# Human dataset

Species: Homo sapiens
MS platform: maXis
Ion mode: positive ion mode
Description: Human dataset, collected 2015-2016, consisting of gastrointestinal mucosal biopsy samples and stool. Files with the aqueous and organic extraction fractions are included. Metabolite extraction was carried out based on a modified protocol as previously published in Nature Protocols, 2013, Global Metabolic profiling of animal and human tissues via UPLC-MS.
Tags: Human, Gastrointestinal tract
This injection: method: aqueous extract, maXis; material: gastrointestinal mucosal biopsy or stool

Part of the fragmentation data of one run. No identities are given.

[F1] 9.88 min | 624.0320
mz = [622.030, 540.005, 558.018, 477.987];
intensity = [999, 143, 60, 55];

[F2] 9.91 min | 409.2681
mz = [169.026, 112.999, 169.052, 170.025, 321.211, 213.974, 244.917, 139.008, 189.020, 214.930, 237.928, 325.017, 350.164, 282.992, 201.031, 252.108, 100.969, 188.982, 225.915, 115.986, 245.082, 285.072, 318.086, 358.085, 156.138, 288.901, 331.087, 178.920, 224.935, 133.101, 173.056, 186.987, 219.211, 266.931, 272.064, 318.172];
intensity = [999, 516, 146, 146, 145, 128, 128, 121, 121, 121, 118, 118, 118, 116, 111, 111, 109, 109, 109, 107, 107, 107, 105, 105, 103, 103, 103, 102, 102, 100, 100, 100, 100, 100, 100, 100];

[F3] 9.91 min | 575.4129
mz = [575.414, 233.070, 538.549, 124.083, 528.903, 495.274, 311.951, 120.049, 166.090, 262.131, 237.042, 332.930, 364.265, 426.231, 333.191, 425.915, 374.108, 395.061, 419.487, 357.230, 206.986, 370.858, 472.268, 188.110, 324.389, 349.952, 415.161, 133.080, 227.969, 479.222, 533.155, 454.027, 264.929, 146.091, 342.869, 353.988];
intensity = [999, 314, 175, 170, 170, 164, 161, 159, 159, 157, 155, 155, 155, 155, 153, 153, 150, 150, 148, 146, 144, 144, 139, 135, 135, 135, 135, 133, 133, 130, 130, 128, 126, 124, 124, 124];

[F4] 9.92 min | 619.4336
mz = [540.006, 477.991, 558.019, 393.972, 475.991, 455.986, 541.007, 619.438, 413.974, 331.953, 415.972, 351.966, 245.937, 289.940, 435.996, 353.950, 352.946, 309.947, 477.001, 457.994, 456.992, 309.284, 227.919, 395.961, 229.922, 269.931, 312.946, 414.025, 559.035, 167.940, 373.965, 411.983, 311.010, 478.975, 206.973, 287.940];
intensity = [999, 470, 314, 291, 255, 245, 214, 211, 189, 145, 114, 113, 111, 109, 92, 86, 85, 81, 81, 80, 79, 76, 69, 68, 67, 66, 65, 65, 65, 63, 61, 61, 60, 57, 56, 55];

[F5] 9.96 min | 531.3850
mz = [531.385, 150.944, 186.964, 352.858, 327.317, 316.828, 457.182, 347.413, 240.934, 329.994, 487.755, 182.008, 353.101, 400.874, 415.184, 161.045, 184.043, 339.289, 273.978, 340.228, 432.959, 463.769, 134.981, 310.918, 324.056, 350.909, 456.468, 489.209, 168.959, 320.106, 471.222, 472.038, 231.904, 322.224, 387.271, 425.028];
intensity = [999, 109, 109, 98, 92, 88, 88, 87, 84, 84, 78, 77, 77, 77, 77, 75, 75, 74, 73, 73, 73, 73, 72, 72, 72, 72, 70, 70, 69, 69, 69, 69, 68, 67, 65, 65];

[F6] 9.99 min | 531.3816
mz = [531.384, 150.947, 168.955, 206.981, 210.974, 235.943, 433.017, 250.949, 390.840, 369.338, 313.200, 380.195, 232.122, 350.380, 490.925, 174.068, 452.950, 389.869, 482.758, 471.208, 475.296, 454.214, 288.925, 375.029, 502.199, 211.886, 286.858, 377.248, 173.030, 325.049, 380.017, 473.241, 104.109, 174.029, 305.868, 394.931];
intensity = [999, 161, 148, 126, 123, 120, 110, 108, 108, 104, 101, 101, 98, 98, 96, 95, 95, 93, 93, 92, 92, 91, 89, 89, 89, 88, 88, 88, 86, 86, 85, 85, 83, 83, 83, 83];

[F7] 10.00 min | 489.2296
mz = [487.355, 168.953, 475.214, 320.336, 232.941, 150.948, 386.093, 430.065, 433.205, 190.977, 305.147, 155.105, 152.978, 251.969, 250.848, 339.225, 206.973, 374.020, 298.977, 348.977, 362.391, 233.151, 354.898, 451.215, 252.895, 300.873, 117.076, 329.951, 339.247, 151.001, 118.919, 223.097, 246.986, 258.227, 204.993, 316.902];
intensity = [999, 390, 264, 197, 191, 187, 169, 166, 165, 150, 150, 146, 142, 140, 136, 134, 130, 130, 128, 128, 128, 124, 124, 124, 122, 122, 120, 120, 120, 118, 116, 116, 116, 116, 114, 114];

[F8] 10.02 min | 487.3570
mz = [487.357, 150.948, 247.243, 206.974, 415.179, 406.998, 331.203, 408.227, 333.079, 233.005, 224.920, 324.099, 168.956, 203.943, 357.243, 234.990, 271.976, 240.906, 353.969, 402.094, 451.943, 141.971, 251.748, 388.091, 475.227, 268.947, 301.021, 340.041, 392.920, 433.191, 180.935, 286.875, 324.917, 353.019, 380.052, 186.960];
intensity = [999, 216, 107, 99, 99, 98, 91, 91, 83, 80, 79, 79, 78, 78, 78, 77, 77, 75, 75, 74, 74, 73, 73, 73, 73, 71, 71, 71, 70, 70, 69, 69, 69, 69, 69, 67];

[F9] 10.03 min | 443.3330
mz = [443.332, 136.921, 359.234, 154.934, 393.982, 393.654, 188.924, 309.887, 310.936, 433.958, 339.139, 316.998, 321.207, 298.358, 323.228, 307.342, 347.406, 193.953, 341.258, 233.002, 253.161, 346.917, 207.061, 315.115, 380.184, 232.917, 68.014, 214.941, 290.080, 318.885, 265.973, 237.073, 241.967, 349.870, 383.131, 405.946];
intensity = [999, 227, 155, 136, 105, 102, 98, 98, 98, 98, 97, 95, 95, 94, 92, 91, 91, 86, 86, 85, 85, 85, 82, 82, 82, 80, 79, 79, 79, 79, 77, 76, 76, 76, 76, 76];

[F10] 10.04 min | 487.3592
mz = [487.359, 150.946, 447.216, 171.043, 416.211, 174.949, 415.179, 389.197, 330.823, 363.961, 123.114, 339.279, 386.939, 214.985, 376.954, 140.913, 400.045, 351.416, 351.924, 403.892, 421.098, 340.041, 354.925, 214.924, 238.933, 445.258, 265.973, 374.836, 403.794, 285.814, 194.991, 210.980, 238.955, 260.121, 284.880, 461.765];
intensity = [999, 377, 128, 116, 116, 114, 109, 106, 100, 100, 97, 95, 95, 94, 94, 92, 92, 91, 91, 91, 91, 88, 88, 87, 87, 87, 85, 85, 85, 84, 82, 82, 82, 82, 82, 82];

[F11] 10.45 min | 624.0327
mz = [622.029, 540.005, 477.986];
intensity = [999, 131, 45];

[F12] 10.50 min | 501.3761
mz = [501.374, 319.198, 288.965, 233.003, 375.939, 193.130, 342.902, 221.924, 407.499, 355.236, 168.965, 179.031, 230.889, 233.075, 405.653, 457.311, 136.074, 168.066, 323.100, 445.278, 192.986, 499.464, 154.945, 292.951, 320.197, 385.202, 498.265, 131.006, 341.113, 458.998, 219.977, 411.870, 231.001, 318.875, 359.253, 449.235];
intensity = [999, 201, 133, 130, 112, 109, 109, 106, 106, 104, 103, 101, 100, 98, 98, 98, 96, 96, 96, 96, 95, 95, 92, 92, 92, 92, 92, 90, 90, 90, 89, 89, 87, 87, 87, 87];

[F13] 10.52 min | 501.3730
mz = [501.375, 361.265, 172.930, 333.801, 446.081, 239.989, 393.026, 137.056, 363.077, 221.023, 214.921, 228.973, 344.877, 398.184, 215.178, 308.886, 313.191, 331.206, 332.127, 401.207, 379.966, 230.917, 352.082, 381.831, 161.090, 238.964, 285.212, 379.063, 461.233, 421.163, 473.219, 475.525, 343.400, 438.867, 272.872, 353.905];
intensity = [999, 126, 106, 106, 103, 101, 95, 94, 92, 90, 88, 88, 88, 88, 87, 87, 86, 86, 84, 83, 81, 80, 80, 80, 79, 79, 79, 79, 79, 77, 77, 76, 75, 75, 73, 73];

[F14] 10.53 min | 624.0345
mz = [622.029, 540.006, 477.989, 393.967, 558.014];
intensity = [999, 124, 53, 47, 42];

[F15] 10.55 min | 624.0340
mz = [622.029, 540.004, 477.988, 558.018, 393.971];
intensity = [999, 139, 62, 42, 40];

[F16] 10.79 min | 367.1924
mz = [367.194, 179.038, 191.041, 281.177, 74.940, 153.032, 190.948, 246.308, 185.042, 304.227, 265.957, 323.240, 342.276, 183.031, 306.979, 110.979, 109.064, 197.089, 231.080, 339.217, 237.195, 107.080, 108.867, 149.004, 333.896, 193.064, 245.051, 311.174, 204.048, 114.960, 149.029, 173.064, 187.145, 321.211, 145.030, 152.025];
intensity = [999, 201, 183, 171, 124, 124, 124, 118, 116, 111, 110, 110, 110, 108, 106, 105, 103, 103, 103, 101, 98, 96, 96, 96, 95, 93, 93, 93, 91, 90, 90, 90, 90, 90, 88, 88];

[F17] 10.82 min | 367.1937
mz = [367.194, 191.030, 275.109, 153.920, 255.090, 136.074, 131.081, 250.080, 284.054, 158.986, 183.072, 227.953, 251.119, 97.966, 208.886, 149.133, 119.017, 169.060, 177.947, 139.097, 233.111, 235.949, 160.046, 264.268, 177.053, 228.089, 178.055, 98.961, 165.022, 299.188, 228.982, 242.140, 91.052, 189.023, 187.153, 229.051];
intensity = [999, 156, 119, 109, 107, 104, 103, 103, 103, 101, 100, 100, 100, 98, 98, 97, 95, 95, 94, 92, 92, 92, 91, 91, 89, 89, 88, 86, 85, 85, 83, 83, 82, 82, 80, 80];

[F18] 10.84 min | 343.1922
mz = [343.194, 165.024, 289.273, 222.862, 261.213, 143.088, 166.026, 221.168, 209.050, 321.223, 163.148, 239.133, 300.189, 223.962, 242.958, 268.094, 123.112, 127.987, 152.010, 341.296, 119.084, 131.019, 169.008, 184.044, 276.117, 161.063, 206.062, 186.055, 232.085, 119.021, 169.197, 230.152, 265.155, 173.058, 314.268, 226.067];
intensity = [999, 125, 114, 112, 111, 107, 107, 107, 106, 106, 103, 103, 103, 101, 101, 101, 100, 100, 100, 98, 95, 95, 95, 95, 95, 93, 93, 92, 92, 90, 90, 90, 90, 89, 89, 87];

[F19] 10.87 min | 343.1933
mz = [343.193, 337.206, 319.193, 165.021, 183.033, 223.069, 147.114, 338.210, 145.037, 303.218, 241.074, 259.146, 320.191, 153.017, 105.002, 201.046, 281.100, 133.097, 110.976, 263.233, 322.229, 132.999, 205.047, 220.054, 341.189, 319.243, 172.002, 287.192, 117.070, 245.115, 229.079, 189.066, 205.005, 119.021, 181.017, 305.152];
intensity = [999, 335, 199, 115, 113, 107, 89, 87, 86, 84, 83, 83, 82, 74, 71, 71, 68, 65, 63, 63, 63, 60, 60, 59, 58, 55, 54, 54, 51, 51, 50, 49, 49, 48, 48, 48];

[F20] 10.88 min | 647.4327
mz = [343.194, 361.203, 344.197, 367.190, 362.209, 327.215, 368.191];
intensity = [999, 248, 211, 186, 57, 50, 40];

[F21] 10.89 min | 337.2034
mz = [337.204, 319.195, 170.995, 185.011, 174.988, 189.008, 131.000, 154.998, 199.000, 153.001, 201.005, 142.998, 172.987, 164.994, 203.024, 167.008, 187.005, 177.020, 184.985, 197.009, 140.998, 169.025, 165.021, 171.025, 175.994, 239.057, 139.004, 158.977, 150.982, 153.018, 323.190, 151.005, 331.142, 219.048, 97.968, 153.989];
intensity = [999, 646, 444, 438, 400, 389, 362, 330, 297, 294, 282, 267, 267, 259, 246, 233, 225, 208, 208, 206, 202, 198, 196, 196, 194, 191, 183, 183, 181, 181, 166, 147, 147, 145, 143, 141];

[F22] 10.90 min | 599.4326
mz = [337.204, 319.193, 338.205, 320.195, 355.212, 341.198];
intensity = [999, 663, 205, 184, 57, 41];

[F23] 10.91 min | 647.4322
mz = [343.193, 344.197, 361.206, 327.215, 367.193, 368.195, 345.214, 345.205, 629.455, 147.116, 362.208, 363.209, 145.099];
intensity = [999, 260, 254, 239, 156, 110, 90, 81, 77, 57, 49, 43, 43];

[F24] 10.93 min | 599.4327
mz = [337.204, 319.193, 338.205, 355.215, 320.196];
intensity = [999, 675, 145, 117, 114];

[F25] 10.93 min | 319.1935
mz = [319.194, 133.105, 110.973, 124.989, 263.228, 123.121, 128.982, 227.076, 97.101, 269.134, 109.098, 211.072, 273.145, 135.119, 154.088, 245.132, 118.915, 167.035, 200.073, 177.056, 133.048, 193.058, 227.125, 317.132, 137.961, 187.071, 189.184, 107.078, 199.071, 263.126, 217.078, 317.184, 146.101, 204.899, 238.088, 107.016];
intensity = [999, 175, 162, 162, 127, 119, 112, 108, 105, 105, 103, 103, 103, 100, 100, 100, 98, 98, 96, 94, 93, 93, 93, 93, 91, 91, 91, 89, 89, 89, 87, 87, 86, 86, 86, 84];

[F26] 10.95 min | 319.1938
mz = [319.196, 110.976, 128.992, 239.097, 91.058, 245.222, 119.091, 123.013, 105.074, 135.117, 95.086, 245.169, 131.012, 191.039, 97.966, 105.002, 202.923, 272.984, 313.235, 137.031, 261.143, 280.130, 171.134, 271.126, 168.036, 263.237, 186.057, 196.073, 208.125, 249.118, 257.154, 284.114, 123.070, 149.135, 161.131, 260.963];
intensity = [999, 209, 200, 180, 120, 120, 116, 116, 114, 114, 112, 107, 105, 105, 103, 103, 102, 102, 102, 100, 100, 100, 98, 98, 96, 96, 95, 95, 95, 95, 95, 95, 93, 93, 93, 93];

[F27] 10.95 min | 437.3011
mz = [169.025, 113.000, 337.211, 94.990, 319.194, 131.010, 414.706, 278.958, 391.206, 339.080, 347.198, 136.999, 184.073, 303.219, 338.213, 365.832, 150.949, 211.032, 145.097, 224.031, 129.976, 109.100, 133.098, 140.991, 238.057, 305.993, 317.174, 246.964, 362.213, 125.134, 148.990, 234.929, 394.294, 95.086, 265.091, 269.131];
intensity = [999, 906, 189, 137, 109, 77, 75, 75, 75, 71, 67, 66, 63, 63, 62, 62, 61, 59, 58, 58, 57, 56, 56, 56, 56, 56, 56, 55, 55, 54, 54, 54, 54, 53, 53, 53];

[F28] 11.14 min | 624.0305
mz = [622.029, 540.005, 558.019, 477.988];
intensity = [999, 148, 60, 47];

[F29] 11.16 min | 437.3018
mz = [169.025, 113.000, 325.218, 194.971, 154.949, 94.987, 266.931, 401.703, 170.892, 331.216, 313.200, 170.030, 314.766, 343.212, 182.986, 195.967, 377.066, 174.978, 184.078, 387.965, 155.984, 150.947, 171.043, 339.277, 353.254, 127.996, 240.082, 347.287, 393.678, 310.150, 339.065, 275.941, 279.085, 299.941, 300.238, 263.279];
intensity = [999, 875, 131, 104, 95, 90, 83, 83, 82, 81, 80, 78, 78, 77, 76, 74, 74, 73, 73, 73, 72, 71, 71, 71, 71, 69, 69, 69, 69, 68, 68, 67, 67, 67, 67, 65];

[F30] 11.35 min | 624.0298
mz = [622.030, 540.006, 393.971, 477.990, 475.995];
intensity = [999, 177, 47, 46, 42];

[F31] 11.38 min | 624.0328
mz = [622.029, 540.005, 477.990, 475.989, 558.019];
intensity = [999, 154, 81, 43, 43];

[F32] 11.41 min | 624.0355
mz = [622.029, 540.004];
intensity = [999, 130];

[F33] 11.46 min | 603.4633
mz = [339.219, 321.209, 357.228, 340.224, 322.213, 337.204, 319.193, 358.233, 343.210];
intensity = [999, 807, 232, 232, 157, 137, 60, 59, 41];

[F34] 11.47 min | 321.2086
mz = [321.209, 168.044, 265.252, 247.238, 149.131, 107.084, 97.060, 93.090, 144.970, 166.937, 171.061, 215.131, 261.113, 135.129, 137.151, 227.096, 109.031, 197.022, 93.072, 123.079, 297.166, 116.016, 195.179, 273.138, 125.132, 139.108, 193.086, 64.033, 115.073, 245.156, 229.145, 283.157, 167.135, 191.124, 195.075, 193.135];
intensity = [999, 214, 183, 176, 174, 164, 160, 143, 141, 141, 139, 136, 136, 132, 132, 132, 126, 126, 124, 124, 124, 120, 120, 120, 115, 115, 115, 113, 113, 113, 111, 111, 109, 109, 109, 107];

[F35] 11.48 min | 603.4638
mz = [339.219, 321.209, 357.229, 340.223, 322.212, 358.231, 341.222];
intensity = [999, 763, 292, 230, 161, 85, 56];

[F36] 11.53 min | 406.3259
mz = [339.218, 321.209, 322.211, 340.220, 357.231, 406.325, 251.122, 266.172, 155.007, 358.205, 371.229, 361.332, 155.028, 341.220];
intensity = [999, 795, 204, 203, 173, 58, 55, 53, 51, 51, 46, 44, 42, 41];

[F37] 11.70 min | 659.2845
mz = [659.282, 199.103, 574.900, 242.035, 644.512, 625.734, 357.069, 386.183, 468.650, 484.215, 599.539, 189.047, 244.920, 295.200, 577.112, 594.171, 133.087, 307.234, 392.078, 252.041, 401.695, 465.167, 475.144, 247.994, 581.120, 610.003, 184.076, 295.275, 323.244, 471.675, 609.447, 454.990, 586.280, 167.035, 442.762, 237.014];
intensity = [999, 128, 127, 122, 116, 113, 108, 103, 103, 103, 103, 101, 101, 101, 101, 101, 98, 98, 98, 96, 96, 95, 95, 91, 91, 91, 89, 89, 89, 89, 89, 88, 88, 86, 86, 84];

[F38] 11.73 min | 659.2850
mz = [659.282, 483.221, 459.296, 479.871, 262.124, 518.265, 321.068, 457.894, 232.125, 365.128, 175.080, 144.073, 276.034, 340.173, 376.131, 481.354, 305.996, 327.223, 327.940, 603.096, 613.428, 271.024, 392.289, 318.061, 221.974, 591.026, 153.032, 170.991, 270.091, 280.173, 307.174, 371.192, 524.409, 321.203, 372.846, 518.355];
intensity = [999, 147, 145, 142, 138, 135, 129, 126, 122, 119, 117, 108, 108, 108, 106, 106, 104, 104, 104, 104, 104, 102, 102, 101, 99, 95, 93, 93, 93, 93, 93, 93, 93, 92, 92, 92];

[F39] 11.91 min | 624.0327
mz = [622.029, 540.006, 477.988, 558.015, 351.960, 624.039];
intensity = [999, 138, 52, 48, 43, 42];

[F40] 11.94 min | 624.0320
mz = [622.030, 540.005, 477.989, 455.984, 558.013];
intensity = [999, 150, 61, 52, 50];
